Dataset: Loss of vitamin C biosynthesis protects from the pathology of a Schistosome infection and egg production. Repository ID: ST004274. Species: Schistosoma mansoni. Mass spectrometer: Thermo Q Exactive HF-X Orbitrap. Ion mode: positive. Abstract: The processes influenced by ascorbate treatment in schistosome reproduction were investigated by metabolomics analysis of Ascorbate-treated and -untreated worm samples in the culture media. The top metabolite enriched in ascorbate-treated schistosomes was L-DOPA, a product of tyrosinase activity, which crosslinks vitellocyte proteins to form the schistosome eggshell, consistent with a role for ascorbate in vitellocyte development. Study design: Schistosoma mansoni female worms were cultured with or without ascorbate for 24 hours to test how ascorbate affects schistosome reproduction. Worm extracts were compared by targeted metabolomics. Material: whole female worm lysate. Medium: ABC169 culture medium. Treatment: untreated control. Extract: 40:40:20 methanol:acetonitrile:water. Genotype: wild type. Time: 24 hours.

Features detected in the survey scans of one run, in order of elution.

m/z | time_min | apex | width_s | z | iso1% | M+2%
923.275 | 13.16 | 1.1e5 | 13 | - | - | -
175.127 | 13.16 | 8.1e4 | 8 | - | - | -
152.070 | 13.16 | 7.7e4 | 37 | - | - | -
222.054 | 13.16 | 7.2e4 | 20 | - | - | -
438.839 | 13.16 | 5.1e4 | 7 | - | - | -
270.148 | 13.16 | 4.8e4 | 5 | - | - | -
144.927 | 13.18 | 2.9e5 | 111 | - | - | -
89.071 | 13.18 | 1.2e5 | 90 | - | - | -
94.929 | 13.18 | 7.4e4 | 65 | - | - | -
339.969 | 13.18 | 6.7e4 | 20 | - | - | -
431.084 | 13.20 | 9.0e4 | 8 | - | - | -
359.027 | 13.20 | 8.0e4 | 9 | - | - | -
984.763 | 13.20 | 7.5e4 | 10 | - | - | -
167.048 | 13.20 | 6.9e4 | 42 | - | - | -
868.909 | 13.22 | 1.2e5 | 16 | - | - | -
239.105 | 13.22 | 9.5e4 | 33 | - | - | -
465.143 | 13.22 | 6.0e4 | 15 | - | - | -
310.200 | 13.24 | 1.2e5 | 105 | - | - | -
923.530 | 13.24 | 9.4e4 | 10 | - | - | -
367.910 | 13.24 | 5.2e4 | 8 | - | - | -
149.070 | 13.24 | 5.1e4 | 5 | - | - | -
175.114 | 13.26 | 1.8e5 | 9 | - | - | -
194.153 | 13.26 | 1.1e5 | 25 | - | - | -
372.102 | 13.26 | 9.9e4 | 9 | - | - | -
213.123 | 13.26 | 8.5e4 | 5 | - | - | -
204.995 | 13.26 | 7.7e4 | 46 | - | - | -
112.075 | 13.26 | 6.8e4 | 97 | - | - | -
108.044 | 13.26 | 5.8e4 | 12 | - | - | -
175.076 | 13.28 | 1.1e5 | 14 | - | - | -
317.933 | 13.28 | 6.2e4 | 32 | - | - | -
140.107 | 13.28 | 6.1e4 | 12 | - | - | -
118.065 | 13.28 | 5.6e4 | 15 | - | - | -
162.075 | 13.30 | 2.2e5 | 44 | - | - | -
331.044 | 13.30 | 7.2e4 | 42 | - | - | -
141.065 | 13.30 | 6.4e4 | 9 | - | - | -
109.101 | 13.30 | 6.4e4 | 18 | - | - | -
464.142 | 13.32 | 2.6e5 | 99 | - | - | -
96.922 | 13.32 | 7.0e4 | 24 | - | - | -
391.283 | 13.32 | 6.9e4 | 74 | - | - | -
193.133 | 13.32 | 6.6e4 | 10 | - | - | -
202.180 | 13.34 | 7.0e4 | 30 | - | - | -
83.060 | 13.35 | 2.8e6 | 53 | - | - | -
74.096 | 13.35 | 2.2e6 | 38 | - | - | -
212.089 | 13.35 | 1.2e5 | 27 | - | - | -
112.050 | 13.35 | 8.3e4 | 37 | - | - | -
167.081 | 13.35 | 8.0e4 | 67 | - | - | -
344.227 | 13.35 | 6.6e4 | 14 | - | - | -
199.107 | 13.35 | 5.4e4 | 10 | - | - | -
111.091 | 13.37 | 9.9e4 | 50 | - | - | -
156.073 | 13.37 | 8.9e4 | 10 | - | - | -
194.084 | 13.37 | 7.3e4 | 25 | - | - | -
100.112 | 13.39 | 1.5e5 | 113 | - | - | -
335.943 | 13.39 | 1.2e5 | 18 | - | - | -
157.097 | 13.39 | 4.7e4 | 10 | - | - | -
772.272 | 13.39 | 4.6e4 | 7 | - | - | -
78.956 | 13.41 | 1.9e5 | 86 | - | - | -
210.997 | 13.41 | 6.1e4 | 7 | - | - | -
145.097 | 13.41 | 6.1e4 | 8 | - | - | -
322.076 | 13.41 | 5.5e4 | 18 | - | - | -
170.096 | 13.41 | 5.4e4 | 7 | - | - | -
212.099 | 13.43 | 1.4e5 | 31 | - | - | -
156.113 | 13.43 | 9.7e4 | 25 | - | - | -
156.080 | 13.43 | 9.6e4 | 17 | - | - | -
81.070 | 13.43 | 7.7e4 | 49 | - | - | -
297.081 | 13.43 | 7.1e4 | 57 | - | - | -
150.112 | 13.43 | 6.9e4 | 24 | - | - | -
166.051 | 13.43 | 6.0e4 | 32 | - | - | -
545.996 | 13.43 | 4.5e4 | 6 | - | - | -
128.081 | 13.45 | 1.3e5 | 27 | - | - | -
178.986 | 13.45 | 5.3e4 | 7 | - | - | -
154.044 | 13.45 | 5.2e4 | 21 | - | - | -
206.077 | 13.45 | 5.0e4 | 16 | - | - | -
241.154 | 13.45 | 4.9e4 | 13 | - | - | -
212.101 | 13.47 | 1.1e5 | 24 | - | - | -
175.076 | 13.47 | 6.9e4 | 16 | - | - | -
275.207 | 13.47 | 5.8e4 | 10 | - | - | -
124.087 | 13.51 | 2.3e5 | 51 | - | - | -
508.001 | 13.51 | 7.9e4 | 16 | - | - | -
314.146 | 13.51 | 5.1e4 | 14 | - | - | -
107.060 | 13.51 | 4.1e4 | 7 | - | - | -
93.045 | 13.53 | 9.8e4 | 50 | - | - | -
85.084 | 13.53 | 8.6e4 | 12 | - | - | -
252.143 | 13.53 | 8.6e4 | 70 | - | - | -
94.065 | 13.53 | 6.3e4 | 14 | - | - | -
200.128 | 13.53 | 6.1e4 | 8 | - | - | -
228.064 | 13.53 | 4.0e4 | 7 | - | - | -
104.992 | 13.55 | 1.2e5 | 88 | - | - | -
133.060 | 13.55 | 6.9e4 | 67 | - | - | -
155.154 | 13.55 | 6.7e4 | 32 | - | - | -
164.091 | 13.55 | 5.0e4 | 13 | - | - | -
74.096 | 13.60 | 2.3e6 | 13 | 1 | 4 | -
151.096 | 13.60 | 5.0e4 | 13 | - | - | -
624.234 | 13.60 | 4.8e4 | 10 | - | - | -
463.145 | 13.62 | 3.5e5 | 159 | - | - | -
431.084 | 13.62 | 1.1e5 | 29 | - | - | -
293.988 | 13.62 | 9.6e4 | 20 | - | - | -
136.075 | 13.62 | 8.9e4 | 28 | - | - | -
236.148 | 13.62 | 6.6e4 | 23 | - | - | -
359.027 | 13.62 | 6.5e4 | 23 | - | - | -
145.133 | 13.62 | 6.0e4 | 13 | - | - | -
448.116 | 13.62 | 5.5e4 | 16 | - | - | -
216.011 | 13.62 | 4.9e4 | 16 | - | - | -
157.097 | 13.62 | 4.7e4 | 9 | - | - | -
91.054 | 13.64 | 4.6e5 | 282 | - | - | -
213.123 | 13.64 | 6.9e4 | 23 | - | - | -
239.148 | 13.64 | 6.7e4 | 36 | - | - | -
199.039 | 13.64 | 5.7e4 | 20 | - | - | -
198.097 | 13.64 | 4.7e4 | 15 | - | - | -
199.107 | 13.66 | 6.7e4 | 56 | - | - | -
274.993 | 13.66 | 6.0e4 | 68 | - | - | -
772.273 | 13.66 | 5.4e4 | 12 | - | - | -
157.080 | 13.68 | 5.6e5 | 69 | - | - | -
228.231 | 13.68 | 7.5e4 | 34 | - | - | -
820.963 | 13.68 | 6.5e4 | 13 | - | - | -
175.123 | 13.68 | 5.8e4 | 10 | - | - | -
150.026 | 13.68 | 4.7e4 | 9 | - | - | -
149.071 | 13.68 | 4.2e4 | 12 | - | - | -
452.879 | 13.70 | 2.0e5 | 69 | 1 | 24 | -
239.027 | 13.70 | 9.5e4 | 16 | - | - | -
88.021 | 13.70 | 8.7e4 | 58 | - | - | -
367.910 | 13.70 | 7.5e4 | 46 | - | - | -
87.044 | 13.70 | 6.6e4 | 57 | - | - | -
107.060 | 13.70 | 5.4e4 | 14 | - | - | -
244.190 | 13.70 | 4.9e4 | 10 | - | - | -
97.039 | 13.72 | 2.3e5 | 82 | - | - | -
132.065 | 13.72 | 1.4e5 | 51 | - | - | -
193.133 | 13.72 | 7.1e4 | 17 | - | - | -
258.021 | 13.74 | 6.8e4 | 54 | - | - | -
228.063 | 13.74 | 6.0e4 | 14 | - | - | -
212.153 | 13.74 | 5.3e4 | 6 | - | - | -
118.090 | 13.74 | 4.7e4 | 12 | - | - | -
148.039 | 13.74 | 4.0e4 | 15 | - | - | -
239.105 | 13.76 | 9.7e4 | 21 | - | - | -
118.111 | 13.76 | 8.9e4 | 17 | - | - | -
299.061 | 13.76 | 7.7e4 | 19 | - | - | -
420.317 | 13.78 | 5.7e4 | 10 | - | - | -
375.936 | 13.80 | 2.5e5 | 98 | - | - | -
226.179 | 13.80 | 2.1e5 | 52 | - | - | -
428.035 | 13.80 | 1.1e5 | 13 | - | - | -
391.910 | 13.80 | 1.0e5 | 25 | - | - | -
141.065 | 13.80 | 7.4e4 | 18 | - | - | -
200.128 | 13.80 | 5.7e4 | 8 | - | - | -
83.049 | 13.80 | 4.9e4 | 35 | - | - | -
206.077 | 13.80 | 4.3e4 | 12 | - | - | -
257.932 | 13.82 | 3.4e5 | 10 | - | - | -
212.089 | 13.82 | 9.5e4 | 12 | - | - | -
202.107 | 13.82 | 7.3e4 | 39 | - | - | -
212.164 | 13.82 | 7.0e4 | 37 | - | - | -
121.064 | 13.82 | 6.8e4 | 49 | - | - | -
109.101 | 13.82 | 5.6e4 | 24 | - | - | -
216.011 | 13.82 | 5.5e4 | 12 | - | - | -
74.096 | 13.84 | 2.3e6 | 13 | - | - | -
172.116 | 13.84 | 1.1e5 | 28 | - | - | -
189.073 | 13.84 | 9.1e4 | 20 | - | - | -
256.983 | 13.84 | 6.5e4 | 69 | - | - | -
100.039 | 13.84 | 5.8e4 | 52 | - | - | -
101.071 | 13.86 | 1.1e5 | 42 | - | - | -
140.001 | 13.86 | 9.5e4 | 51 | - | - | -
508.001 | 13.86 | 5.7e4 | 10 | - | - | -
137.065 | 13.86 | 5.2e4 | 7 | - | - | -
225.376 | 13.87 | 1.1e5 | 25 | - | - | -
117.102 | 13.87 | 7.2e4 | 44 | - | - | -
376.899 | 13.87 | 5.8e4 | 21 | - | - | -
98.071 | 13.87 | 5.0e4 | 17 | - | - | -
339.970 | 13.89 | 8.9e4 | 18 | - | - | -
340.949 | 13.89 | 7.9e4 | 50 | - | - | -
114.073 | 13.89 | 7.7e4 | 88 | - | - | -
438.839 | 13.89 | 7.7e4 | 16 | - | - | -
262.887 | 13.89 | 6.7e4 | 18 | - | - | -
275.977 | 13.91 | 2.2e5 | 106 | - | - | -
334.960 | 13.91 | 6.7e4 | 20 | - | - | -
154.044 | 13.91 | 6.0e4 | 40 | - | - | -
352.970 | 13.91 | 4.2e4 | 5 | - | - | -
183.061 | 13.93 | 7.7e4 | 29 | - | - | -
186.076 | 13.93 | 4.1e4 | 15 | - | - | -
388.126 | 13.95 | 5.8e4 | 14 | - | - | -
106.086 | 13.97 | 4.2e5 | 80 | - | - | -
240.011 | 13.97 | 2.5e5 | 102 | - | - | -
264.011 | 13.97 | 2.1e5 | 105 | - | - | -
143.039 | 13.97 | 1.4e5 | 21 | - | - | -
225.042 | 13.97 | 1.3e5 | 50 | - | - | -
212.089 | 13.97 | 1.2e5 | 24 | - | - | -
122.078 | 13.97 | 8.4e4 | 14 | - | - | -
166.107 | 13.97 | 7.0e4 | 22 | - | - | -
239.148 | 13.97 | 6.8e4 | 39 | - | - | -
257.149 | 13.97 | 5.7e4 | 36 | - | - | -
228.232 | 13.97 | 5.5e4 | 7 | - | - | -
211.107 | 13.97 | 5.4e4 | 14 | - | - | -
157.097 | 13.97 | 5.2e4 | 8 | - | - | -
178.985 | 13.97 | 4.1e4 | 9 | - | - | -
111.055 | 13.99 | 5.7e5 | 52 | - | - | -
227.060 | 13.99 | 4.9e5 | 107 | - | - | -
136.087 | 13.99 | 1.0e5 | 7 | - | - | -
84.081 | 13.99 | 9.8e4 | 8 | - | - | -
75.100 | 13.99 | 8.5e4 | 44 | - | - | -
76.076 | 13.99 | 5.8e4 | 35 | - | - | -
110.060 | 14.01 | 1.8e5 | 59 | - | - | -
150.112 | 14.01 | 7.0e4 | 12 | - | - | -
190.049 | 14.01 | 5.9e4 | 21 | - | - | -
149.071 | 14.01 | 5.9e4 | 8 | - | - | -
429.087 | 14.03 | 5.4e5 | 150 | - | - | -
128.953 | 14.03 | 3.3e5 | 111 | - | - | -
374.902 | 14.03 | 2.4e5 | 99 | - | - | -
351.936 | 14.03 | 2.2e5 | 69 | - | - | -
468.853 | 14.03 | 2.0e5 | 17 | - | - | -
314.917 | 14.03 | 9.8e4 | 87 | - | - | -
127.050 | 14.03 | 9.1e4 | 54 | - | - | -
317.933 | 14.03 | 8.7e4 | 39 | - | - | -
393.947 | 14.03 | 7.4e4 | 47 | - | - | -
299.061 | 14.03 | 6.9e4 | 30 | - | - | -
462.145 | 14.05 | 1.2e6 | 199 | - | - | -
281.967 | 14.05 | 1.9e5 | 99 | - | - | -
127.086 | 14.05 | 1.3e5 | 20 | - | - | -
373.097 | 14.05 | 8.2e4 | 12 | - | - | -
314.145 | 14.05 | 5.3e4 | 19 | - | - | -
198.097 | 14.07 | 6.7e4 | 9 | - | - | -
572.825 | 14.07 | 5.6e4 | 8 | - | - | -
199.038 | 14.07 | 5.5e4 | 36 | - | - | -
178.122 | 14.09 | 1.0e5 | 73 | - | - | -
257.967 | 14.09 | 9.3e4 | 68 | - | - | -
87.055 | 14.09 | 5.6e4 | 31 | - | - | -
265.007 | 14.09 | 5.1e4 | 46 | - | - | -
91.058 | 14.09 | 4.6e4 | 34 | - | - | -
195.122 | 14.11 | 9.9e4 | 65 | - | - | -
156.073 | 14.13 | 7.8e4 | 7 | - | - | -
145.008 | 14.13 | 7.7e4 | 23 | - | - | -
421.172 | 14.13 | 7.3e4 | 57 | - | - | -
107.060 | 14.13 | 7.0e4 | 23 | - | - | -
465.142 | 14.13 | 7.0e4 | 28 | - | - | -
344.227 | 14.13 | 6.9e4 | 30 | - | - | -
448.116 | 14.13 | 6.8e4 | 19 | - | - | -
152.070 | 14.13 | 6.7e4 | 38 | - | - | -
94.065 | 14.13 | 5.8e4 | 29 | - | - | -
356.068 | 14.13 | 4.7e4 | 17 | - | - | -
147.084 | 14.13 | 4.0e4 | 10 | - | - | -
81.070 | 14.14 | 8.0e4 | 14 | - | - | -
331.044 | 14.14 | 6.3e4 | 31 | - | - | -
454.813 | 14.14 | 5.0e4 | 23 | - | - | -
239.138 | 14.14 | 4.9e4 | 8 | - | - | -
134.044 | 14.14 | 4.4e4 | 8 | - | - | -
224.127 | 14.16 | 1.2e5 | 30 | - | - | -
208.169 | 14.16 | 1.2e5 | 106 | - | - | -
307.017 | 14.16 | 1.1e5 | 28 | - | - | -
87.091 | 14.16 | 8.7e4 | 89 | - | - | -
365.206 | 14.16 | 7.8e4 | 20 | - | - | -
212.152 | 14.16 | 7.0e4 | 58 | - | - | -
200.127 | 14.16 | 6.8e4 | 18 | - | - | -
151.096 | 14.16 | 6.2e4 | 25 | - | - | -
692.219 | 14.16 | 5.7e4 | 7 | - | - | -
74.096 | 14.18 | 2.5e6 | 13 | - | - | -
83.060 | 14.18 | 2.4e6 | 14 | - | - | -
146.081 | 14.18 | 7.9e5 | 37 | - | - | -
268.103 | 14.18 | 6.7e5 | 253 | - | - | -
104.107 | 14.18 | 3.5e5 | 14 | - | - | -
152.047 | 14.18 | 1.8e5 | 84 | - | - | -
185.050 | 14.18 | 1.3e5 | 54 | - | - | -
590.424 | 14.18 | 1.0e5 | 25 | - | - | -
139.050 | 14.18 | 8.8e4 | 12 | - | - | -
279.092 | 14.18 | 7.6e4 | 38 | - | - | -
145.097 | 14.18 | 7.2e4 | 44 | - | - | -
158.153 | 14.18 | 6.6e4 | 22 | - | - | -
150.112 | 14.18 | 6.5e4 | 7 | - | - | -
166.051 | 14.18 | 5.3e4 | 9 | - | - | -
210.997 | 14.18 | 5.0e4 | 21 | - | - | -
82.052 | 14.18 | 4.6e4 | 20 | - | - | -
156.990 | 14.18 | 3.9e4 | 15 | - | - | -
96.044 | 14.20 | 2.1e5 | 53 | - | - | -
129.065 | 14.20 | 1.6e5 | 136 | - | - | -
212.101 | 14.20 | 1.3e5 | 17 | - | - | -
405.198 | 14.20 | 1.2e5 | 76 | - | - | -
143.081 | 14.20 | 1.0e5 | 14 | - | - | -
156.080 | 14.20 | 1.0e5 | 20 | - | - | -
137.065 | 14.20 | 7.9e4 | 20 | - | - | -
81.033 | 14.20 | 6.3e4 | 38 | - | - | -
209.153 | 14.20 | 5.1e4 | 22 | - | - | -
263.027 | 14.20 | 4.4e4 | 15 | - | - | -
156.079 | 14.22 | 1.6e5 | 17 | - | - | -
198.123 | 14.22 | 9.3e4 | 65 | - | - | -
156.081 | 14.22 | 7.6e4 | 21 | - | - | -
155.081 | 14.22 | 6.8e4 | 58 | - | - | -
284.221 | 14.22 | 6.6e4 | 28 | - | - | -
245.071 | 14.22 | 6.1e4 | 40 | - | - | -
106.050 | 14.24 | 3.5e5 | 77 | - | - | -
359.027 | 14.24 | 7.0e4 | 37 | - | - | -
150.058 | 14.24 | 6.9e4 | 38 | - | - | -
562.340 | 14.24 | 6.2e4 | 16 | - | - | -
438.840 | 14.24 | 5.7e4 | 19 | - | - | -
420.317 | 14.24 | 4.8e4 | 19 | - | - | -
96.057 | 14.24 | 3.9e4 | 12 | - | - | -
205.047 | 14.26 | 6.8e4 | 56 | - | - | -
161.050 | 14.26 | 6.4e4 | 20 | - | - | -
297.959 | 14.28 | 5.6e4 | 14 | - | - | -
141.065 | 14.30 | 7.8e4 | 25 | - | - | -
216.011 | 14.30 | 4.3e4 | 27 | - | - | -
340.949 | 14.32 | 6.7e4 | 31 | - | - | -
388.126 | 14.32 | 5.6e4 | 7 | - | - | -
190.107 | 14.32 | 5.3e4 | 13 | - | - | -
236.148 | 14.32 | 5.0e4 | 27 | - | - | -
90.055 | 14.34 | 1.4e6 | 14 | - | - | -
114.091 | 14.34 | 5.5e5 | 141 | - | - | -
124.039 | 14.34 | 1.4e5 | 14 | - | - | -
212.101 | 14.34 | 1.3e5 | 20 | - | - | -
334.960 | 14.34 | 9.0e4 | 29 | - | - | -
333.168 | 14.34 | 8.3e4 | 35 | - | - | -
224.063 | 14.34 | 6.4e4 | 13 | - | - | -
262.977 | 14.34 | 6.4e4 | 19 | - | - | -
386.152 | 14.34 | 5.0e4 | 8 | - | - | -
95.043 | 14.34 | 4.1e4 | 45 | - | - | -
322.077 | 14.34 | 4.0e4 | 13 | - | - | -
228.232 | 14.36 | 6.8e4 | 6 | - | - | -
303.213 | 14.36 | 6.2e4 | 21 | - | - | -
375.902 | 14.36 | 4.7e4 | 14 | - | - | -
226.971 | 14.36 | 4.7e4 | 9 | - | - | -
222.000 | 14.38 | 6.1e5 | 125 | - | - | -
298.943 | 14.38 | 2.1e5 | 96 | - | - | -
311.944 | 14.38 | 9.7e4 | 40 | - | - | -
370.981 | 14.38 | 6.1e4 | 13 | - | - | -
109.101 | 14.38 | 6.0e4 | 12 | - | - | -
105.074 | 14.38 | 5.3e4 | 6 | - | - | -
167.048 | 14.38 | 5.2e4 | 7 | - | - | -
182.081 | 14.40 | 1.3e5 | 37 | - | - | -
111.044 | 14.40 | 1.1e5 | 44 | - | - | -
194.084 | 14.40 | 8.0e4 | 16 | - | - | -
197.016 | 14.40 | 7.6e4 | 45 | - | - | -
140.106 | 14.40 | 6.6e4 | 59 | - | - | -
314.145 | 14.40 | 6.0e4 | 14 | - | - | -
112.050 | 14.41 | 9.5e4 | 13 | - | - | -
403.178 | 14.41 | 7.2e4 | 12 | - | - | -
120.081 | 14.41 | 5.8e4 | 19 | - | - | -
175.089 | 14.41 | 4.7e4 | 9 | - | - | -
96.922 | 14.41 | 4.5e4 | 20 | - | - | -
204.044 | 14.43 | 1.0e6 | 86 | - | - | -
198.000 | 14.43 | 2.9e5 | 91 | - | - | -
144.023 | 14.43 | 2.1e5 | 14 | - | - | -
390.876 | 14.43 | 1.6e5 | 88 | - | - | -
156.073 | 14.43 | 7.6e4 | 14 | - | - | -
72.044 | 14.43 | 6.4e4 | 17 | - | - | -
235.079 | 14.43 | 5.7e4 | 12 | - | - | -
173.092 | 14.43 | 5.2e4 | 14 | - | - | -
213.093 | 14.43 | 4.3e4 | 17 | - | - | -
150.112 | 14.43 | 4.1e4 | 8 | - | - | -
128.107 | 14.43 | 4.0e4 | 8 | - | - | -
166.051 | 14.43 | 3.9e4 | 10 | - | - | -
162.034 | 14.45 | 5.1e5 | 83 | - | - | -
212.089 | 14.45 | 9.4e4 | 15 | - | - | -
212.037 | 14.45 | 7.4e4 | 15 | - | - | -
118.065 | 14.45 | 7.3e4 | 29 | - | - | -
122.056 | 14.45 | 6.2e4 | 76 | - | - | -
157.097 | 14.45 | 5.4e4 | 6 | - | - | -
74.096 | 14.47 | 2.1e6 | 6 | - | - | -
114.066 | 14.47 | 1.7e5 | 37 | - | - | -
369.121 | 14.47 | 1.2e5 | 97 | - | - | -
117.102 | 14.47 | 6.0e4 | 8 | - | - | -
194.081 | 14.47 | 5.5e4 | 13 | - | - | -
149.023 | 14.49 | 6.2e5 | 258 | - | - | -
239.094 | 14.49 | 1.6e5 | 50 | - | - | -
214.099 | 14.49 | 6.6e4 | 31 | - | - | -
404.175 | 14.49 | 5.5e4 | 29 | - | - | -
418.891 | 14.49 | 4.9e4 | 14 | - | - | -
